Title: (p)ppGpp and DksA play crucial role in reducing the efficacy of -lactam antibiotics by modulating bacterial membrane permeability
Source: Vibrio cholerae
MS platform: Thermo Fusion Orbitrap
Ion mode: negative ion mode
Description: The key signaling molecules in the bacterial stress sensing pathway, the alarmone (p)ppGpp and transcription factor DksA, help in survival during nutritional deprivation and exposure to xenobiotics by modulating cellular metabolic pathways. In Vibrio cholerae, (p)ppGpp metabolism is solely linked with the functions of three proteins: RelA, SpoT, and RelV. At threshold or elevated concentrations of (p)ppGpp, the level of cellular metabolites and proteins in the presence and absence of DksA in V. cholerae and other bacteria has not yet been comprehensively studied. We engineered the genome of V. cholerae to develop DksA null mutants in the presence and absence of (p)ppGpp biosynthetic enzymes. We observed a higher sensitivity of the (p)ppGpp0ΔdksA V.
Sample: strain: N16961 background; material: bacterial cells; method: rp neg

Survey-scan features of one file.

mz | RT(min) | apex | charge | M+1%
154.933 | 8.17 | 6.6e3 | - | -
254.990 | 8.20 | 1.2e4 | - | -
91.012 | 8.20 | 1.1e4 | - | -
304.914 | 8.20 | 9.9e3 | - | -
385.880 | 8.20 | 9.2e3 | - | -
370.887 | 8.20 | 7.5e3 | - | -
305.007 | 8.20 | 7.1e3 | - | -
480.886 | 8.20 | 6.8e3 | - | -
248.979 | 8.20 | 5.0e3 | - | -
207.005 | 8.23 | 1.4e4 | - | -
291.986 | 8.23 | 1.1e4 | - | -
257.005 | 8.23 | 1.0e4 | - | -
320.982 | 8.23 | 7.3e3 | - | -
193.009 | 8.23 | 7.2e3 | - | -
452.850 | 8.23 | 7.0e3 | - | -
372.902 | 8.23 | 6.9e3 | - | -
204.925 | 8.23 | 6.8e3 | - | -
275.016 | 8.23 | 6.6e3 | - | -
193.051 | 8.23 | 5.8e3 | - | -
224.979 | 8.23 | 5.8e3 | - | -
174.829 | 8.23 | 5.0e3 | - | -
118.927 | 8.23 | 4.8e3 | - | -
334.998 | 8.26 | 1.5e4 | - | -
277.995 | 8.26 | 1.1e4 | - | -
302.991 | 8.26 | 9.9e3 | - | -
329.007 | 8.26 | 7.2e3 | - | -
237.036 | 8.26 | 6.8e3 | - | -
401.853 | 8.26 | 6.5e3 | - | -
283.021 | 8.26 | 6.2e3 | - | -
170.987 | 8.29 | 1.6e4 | - | -
317.007 | 8.29 | 1.2e4 | - | -
90.996 | 8.29 | 9.6e3 | - | -
248.999 | 8.29 | 9.5e3 | - | -
486.903 | 8.29 | 8.4e3 | - | -
232.984 | 8.29 | 6.8e3 | - | -
667.859 | 8.29 | 5.9e3 | - | -
417.900 | 8.29 | 4.5e3 | - | -
91.014 | 8.32 | 1.4e4 | - | -
282.978 | 8.32 | 8.9e3 | - | -
159.007 | 8.32 | 8.2e3 | - | -
320.887 | 8.32 | 6.9e3 | - | -
234.912 | 8.32 | 5.6e3 | - | -
205.009 | 8.35 | 1.5e4 | - | -
168.836 | 8.35 | 1.5e4 | - | -
261.017 | 8.35 | 1.4e4 | - | -
168.030 | 8.35 | 8.0e3 | - | -
303.028 | 8.35 | 7.3e3 | - | -
321.997 | 8.35 | 7.3e3 | - | -
302.899 | 8.35 | 4.7e3 | - | -
309.997 | 8.38 | 3.3e4 | - | -
293.007 | 8.38 | 2.9e4 | - | -
319.003 | 8.38 | 2.6e4 | - | -
208.984 | 8.38 | 2.0e4 | - | -
437.007 | 8.38 | 8.6e3 | - | -
286.976 | 8.38 | 4.8e3 | - | -
304.987 | 8.41 | 3.0e4 | - | -
145.087 | 8.41 | 3.0e4 | - | -
268.985 | 8.41 | 3.0e4 | - | -
204.989 | 8.41 | 2.4e4 | - | -
236.979 | 8.41 | 1.5e4 | - | -
310.002 | 8.41 | 1.3e4 | - | -
301.012 | 8.41 | 1.3e4 | - | -
363.029 | 8.41 | 8.6e3 | - | -
412.899 | 8.41 | 6.9e3 | - | -
315.878 | 8.41 | 5.6e3 | - | -
644.852 | 8.41 | 4.7e3 | - | -
171.103 | 8.43 | 3.2e4 | - | -
90.993 | 8.43 | 1.4e4 | - | -
181.917 | 8.43 | 9.4e3 | - | -
313.881 | 8.43 | 8.8e3 | - | -
317.952 | 8.43 | 8.2e3 | - | -
393.976 | 8.43 | 7.2e3 | - | -
521.855 | 8.43 | 6.6e3 | - | -
425.026 | 8.43 | 5.6e3 | - | -
190.994 | 8.46 | 2.2e4 | - | -
263.012 | 8.46 | 1.8e4 | - | -
232.915 | 8.46 | 1.7e4 | - | -
316.875 | 8.46 | 1.0e4 | - | -
354.003 | 8.46 | 9.9e3 | - | -
599.871 | 8.46 | 9.2e3 | - | -
219.005 | 8.46 | 8.8e3 | - | -
440.889 | 8.46 | 7.6e3 | - | -
432.866 | 8.46 | 6.2e3 | - | -
348.013 | 8.46 | 5.8e3 | - | -
274.996 | 8.49 | 2.4e4 | - | -
327.921 | 8.49 | 2.1e4 | - | -
255.026 | 8.49 | 1.9e4 | - | -
186.999 | 8.49 | 1.7e4 | - | -
253.011 | 8.49 | 1.3e4 | - | -
349.013 | 8.49 | 1.3e4 | - | -
325.988 | 8.49 | 9.9e3 | - | -
331.022 | 8.49 | 7.6e3 | - | -
155.010 | 8.49 | 7.0e3 | - | -
142.992 | 8.49 | 6.7e3 | - | -
350.928 | 8.52 | 1.8e4 | - | -
319.039 | 8.52 | 1.7e4 | - | -
227.011 | 8.52 | 1.7e4 | - | -
463.896 | 8.52 | 1.7e4 | - | -
360.240 | 8.52 | 1.5e4 | - | -
272.981 | 8.52 | 1.3e4 | - | -
352.988 | 8.52 | 1.2e4 | - | -
325.906 | 8.52 | 9.5e3 | - | -
239.011 | 8.52 | 7.4e3 | - | -
217.009 | 8.52 | 5.8e3 | - | -
307.003 | 8.55 | 2.2e4 | - | -
215.922 | 8.55 | 2.0e4 | - | -
130.983 | 8.55 | 1.9e4 | - | -
462.879 | 8.55 | 1.3e4 | - | -
315.028 | 8.55 | 9.4e3 | - | -
281.006 | 8.55 | 8.9e3 | - | -
282.941 | 8.55 | 7.9e3 | - | -
393.019 | 8.55 | 7.7e3 | - | -
367.907 | 8.55 | 7.2e3 | - | -
234.984 | 8.55 | 6.9e3 | - | -
305.023 | 8.58 | 3.3e4 | - | -
306.982 | 8.58 | 3.3e4 | - | -
259.934 | 8.58 | 3.2e4 | - | -
326.904 | 8.58 | 2.6e4 | - | -
286.976 | 8.58 | 2.5e4 | - | -
285.017 | 8.58 | 1.5e4 | - | -
342.008 | 8.58 | 1.1e4 | - | -
249.016 | 8.58 | 1.0e4 | - | -
346.997 | 8.58 | 8.5e3 | - | -
300.992 | 8.61 | 3.0e4 | - | -
333.018 | 8.61 | 2.0e4 | - | -
365.025 | 8.61 | 1.8e4 | - | -
430.928 | 8.61 | 1.2e4 | - | -
413.026 | 8.61 | 1.2e4 | - | -
371.993 | 8.61 | 1.2e4 | - | -
530.866 | 8.61 | 8.9e3 | - | -
284.925 | 8.61 | 7.6e3 | - | -
329.023 | 8.61 | 7.0e3 | - | -
408.887 | 8.61 | 6.7e3 | - | -
395.909 | 8.64 | 2.3e4 | - | -
257.002 | 8.64 | 2.2e4 | - | -
174.999 | 8.64 | 2.0e4 | - | -
321.018 | 8.64 | 1.8e4 | - | -
233.004 | 8.64 | 1.5e4 | - | -
287.033 | 8.64 | 1.3e4 | - | -
543.213 | 8.64 | 1.1e4 | - | -
251.011 | 8.64 | 1.1e4 | - | -
146.987 | 8.64 | 7.0e3 | - | -
514.893 | 8.67 | 2.8e4 | - | -
252.991 | 8.67 | 2.4e4 | - | -
278.991 | 8.67 | 2.2e4 | - | -
195.005 | 8.67 | 1.4e4 | - | -
90.995 | 8.67 | 1.3e4 | - | -
309.015 | 8.67 | 1.3e4 | - | -
166.924 | 8.67 | 1.1e4 | - | -
313.012 | 8.67 | 9.9e3 | - | -
293.023 | 8.67 | 7.7e3 | - | -
242.986 | 8.70 | 3.4e4 | - | -
197.963 | 8.70 | 3.3e4 | - | -
269.002 | 8.70 | 2.4e4 | - | -
418.916 | 8.70 | 1.4e4 | - | -
159.979 | 8.70 | 1.3e4 | - | -
328.904 | 8.70 | 1.2e4 | - | -
301.048 | 8.70 | 9.1e3 | - | -
614.274 | 8.70 | 7.5e3 | - | -
324.017 | 8.70 | 7.2e3 | - | -
383.015 | 8.73 | 3.3e4 | - | -
339.009 | 8.73 | 3.2e4 | - | -
260.997 | 8.73 | 3.1e4 | - | -
294.999 | 8.73 | 2.5e4 | - | -
236.996 | 8.73 | 1.9e4 | - | -
325.013 | 8.73 | 1.9e4 | - | -
300.902 | 8.73 | 1.7e4 | - | -
510.882 | 8.73 | 1.7e4 | - | -
175.969 | 8.73 | 1.7e4 | - | -
311.944 | 8.73 | 1.4e4 | - | -
342.003 | 8.73 | 1.3e4 | - | -
396.994 | 8.73 | 1.0e4 | - | -
284.981 | 8.73 | 1.0e4 | - | -
343.979 | 8.73 | 8.9e3 | - | -
425.025 | 8.73 | 7.5e3 | - | -
311.013 | 8.76 | 3.2e4 | - | -
202.994 | 8.76 | 1.8e4 | - | -
235.000 | 8.76 | 1.3e4 | - | -
228.903 | 8.76 | 1.2e4 | - | -
162.999 | 8.76 | 1.2e4 | - | -
403.999 | 8.76 | 8.7e3 | - | -
444.891 | 8.76 | 8.3e3 | - | -
317.893 | 8.76 | 7.6e3 | - | -
288.992 | 8.79 | 3.3e4 | - | -
369.036 | 8.79 | 3.3e4 | - | -
300.968 | 8.79 | 1.5e4 | - | -
200.998 | 8.79 | 1.5e4 | - | -
436.877 | 8.79 | 1.4e4 | - | -
297.017 | 8.79 | 1.2e4 | - | -
375.985 | 8.79 | 1.1e4 | - | -
650.869 | 8.79 | 1.0e4 | - | -
257.919 | 8.79 | 9.2e3 | - | -
288.937 | 8.79 | 8.2e3 | - | -
354.984 | 8.82 | 3.2e4 | - | -
292.987 | 8.82 | 2.8e4 | - | -
164.927 | 8.82 | 2.7e4 | - | -
323.909 | 8.82 | 2.7e4 | - | -
469.913 | 8.82 | 2.7e4 | - | -
342.984 | 8.82 | 2.1e4 | - | -
255.006 | 8.82 | 2.0e4 | - | -
